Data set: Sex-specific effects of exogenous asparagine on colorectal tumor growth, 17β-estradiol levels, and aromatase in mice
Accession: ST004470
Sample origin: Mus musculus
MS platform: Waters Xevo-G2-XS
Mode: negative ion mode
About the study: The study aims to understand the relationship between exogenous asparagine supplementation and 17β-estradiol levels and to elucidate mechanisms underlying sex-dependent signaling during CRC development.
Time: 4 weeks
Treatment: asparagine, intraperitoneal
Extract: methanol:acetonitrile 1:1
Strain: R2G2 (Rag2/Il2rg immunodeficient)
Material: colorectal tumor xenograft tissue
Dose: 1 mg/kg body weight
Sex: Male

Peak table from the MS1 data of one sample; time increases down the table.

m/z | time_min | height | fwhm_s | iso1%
804.731 | 2.10 | 2.3e4 | 10 | 5
821.573 | 2.12 | 1.3e4 | 17 | 41
762.520 | 2.17 | 1.6e4 | 7 | -
772.529 | 2.26 | 2.2e5 | 5 | 41
774.542 | 2.27 | 2.2e5 | 6 | 35
748.526 | 2.28 | 6.3e5 | 6 | 32
746.790 | 2.28 | 1.8e4 | 3 | -
810.563 | 2.28 | 1.5e4 | 5 | 51
746.511 | 2.29 | 8.0e5 | 5 | 40
750.543 | 2.30 | 5.8e5 | 7 | 31
722.786 | 2.30 | 3.1e4 | 4 | 2
868.605 | 2.30 | 2.4e4 | 5 | 43
866.589 | 2.30 | 1.4e4 | 4 | 47
854.591 | 2.30 | 4.0e4 | 5 | 39
852.577 | 2.30 | 2.5e4 | 5 | 42
850.564 | 2.30 | 2.1e4 | 4 | 42
722.513 | 2.31 | 1.0e6 | 5 | 37
752.555 | 2.31 | 7.9e4 | 8 | 29
826.562 | 2.32 | 6.9e4 | 4 | 39
788.528 | 2.32 | 3.6e4 | 6 | 45
858.620 | 2.32 | 2.0e4 | 5 | 37
725.529 | 2.33 | 6.2e4 | 7 | -
754.571 | 2.33 | 2.7e4 | 8 | 37
766.538 | 2.33 | 2.7e5 | 5 | 35
726.544 | 2.33 | 2.0e5 | 6 | 36
840.576 | 2.33 | 3.8e4 | 6 | -
870.616 | 2.33 | 1.4e4 | 6 | 48
872.633 | 2.33 | 1.3e4 | 5 | 45
844.606 | 2.34 | 2.2e5 | 4 | 38
842.590 | 2.34 | 1.2e5 | 4 | 39
762.510 | 2.34 | 3.1e4 | 5 | 45
830.592 | 2.34 | 3.9e5 | 4 | 35
828.576 | 2.34 | 1.8e5 | 4 | 38
770.569 | 2.35 | 5.4e4 | 7 | 37
846.616 | 2.35 | 6.5e4 | 5 | 33
728.556 | 2.35 | 6.3e4 | 15 | -
738.506 | 2.35 | 4.2e4 | 10 | 40
698.514 | 2.36 | 2.4e5 | 7 | 35
800.544 | 2.37 | 1.4e4 | 4 | -
700.529 | 2.37 | 4.0e5 | 11 | 31
818.591 | 2.38 | 5.6e5 | 5 | 38
816.575 | 2.38 | 3.1e5 | 4 | 39
804.576 | 2.39 | 8.3e5 | 6 | 33
802.562 | 2.39 | 4.4e5 | 6 | 38
774.533 | 2.39 | 2.0e4 | 6 | 43
804.864 | 2.39 | 1.4e4 | 3 | -
740.525 | 2.40 | 3.4e5 | 6 | 34
672.496 | 2.40 | 9.3e4 | 8 | 34
788.541 | 2.40 | 1.6e4 | 5 | 45
742.539 | 2.40 | 8.6e5 | 9 | 37
790.559 | 2.40 | 2.5e5 | 5 | 37
742.815 | 2.40 | 2.1e4 | 7 | -
776.546 | 2.42 | 3.4e5 | 5 | 33
778.560 | 2.42 | 3.1e5 | 6 | 32
714.509 | 2.43 | 3.4e5 | 6 | 32
762.531 | 2.43 | 1.4e4 | 4 | -
716.524 | 2.44 | 5.1e5 | 7 | -
744.554 | 2.44 | 3.7e5 | 10 | -
792.574 | 2.44 | 1.9e5 | 6 | 34
674.509 | 2.44 | 2.3e4 | 10 | -
686.475 | 2.44 | 1.3e4 | 6 | 43
764.542 | 2.44 | 1.4e5 | 4 | 35
688.491 | 2.44 | 8.5e4 | 6 | 33
717.527 | 2.45 | 1.7e5 | 7 | 44
690.506 | 2.45 | 4.3e4 | 5 | 30
780.570 | 2.46 | 2.4e4 | 8 | 20
745.554 | 2.47 | 1.1e5 | 10 | 20
702.536 | 2.47 | 4.9e4 | 12 | 27
712.487 | 2.47 | 2.3e4 | 9 | -
729.561 | 2.47 | 2.2e4 | 15 | 72
716.671 | 2.47 | 1.9e4 | 5 | -
724.494 | 2.48 | 4.1e4 | 6 | -
723.492 | 2.48 | 3.5e4 | 6 | -
555.272 | 2.48 | 3.2e4 | 2 | 28
724.984 | 2.48 | 2.5e4 | 7 | -
723.978 | 2.48 | 2.0e4 | 7 | -
710.468 | 2.48 | 1.6e4 | 8 | 90
711.475 | 2.49 | 2.2e4 | 7 | 73
725.495 | 2.50 | 2.8e4 | 6 | 54
134.046 | 2.51 | 2.0e5 | 14 | 4
511.303 | 2.51 | 6.0e4 | 2 | 22
948.593 | 2.51 | 1.6e4 | 3 | 46
932.555 | 2.51 | 1.3e4 | 5 | 59
509.287 | 2.51 | 2.2e5 | 2 | 19
986.608 | 2.51 | 1.2e5 | 4 | 44
960.593 | 2.51 | 9.2e4 | 4 | 43
988.622 | 2.51 | 8.1e4 | 4 | 38
944.595 | 2.51 | 6.7e4 | 4 | 48
1002.641 | 2.51 | 3.6e4 | 3 | 52
958.576 | 2.51 | 3.4e4 | 3 | 46
976.621 | 2.51 | 3.1e4 | 3 | 47
753.357 | 2.51 | 2.2e4 | 2 | 32
984.590 | 2.51 | 2.0e4 | 5 | 50
331.077 | 2.51 | 1.7e4 | 3 | 14
970.612 | 2.51 | 1.6e4 | 5 | 54
932.562 | 2.51 | 1.4e4 | 4 | 52
1000.634 | 2.51 | 1.3e4 | 4 | 56
361.124 | 2.52 | 3.3e4 | 3 | 15
405.114 | 2.52 | 2.6e4 | 3 | 15
414.060 | 2.52 | 2.2e4 | 3 | 19
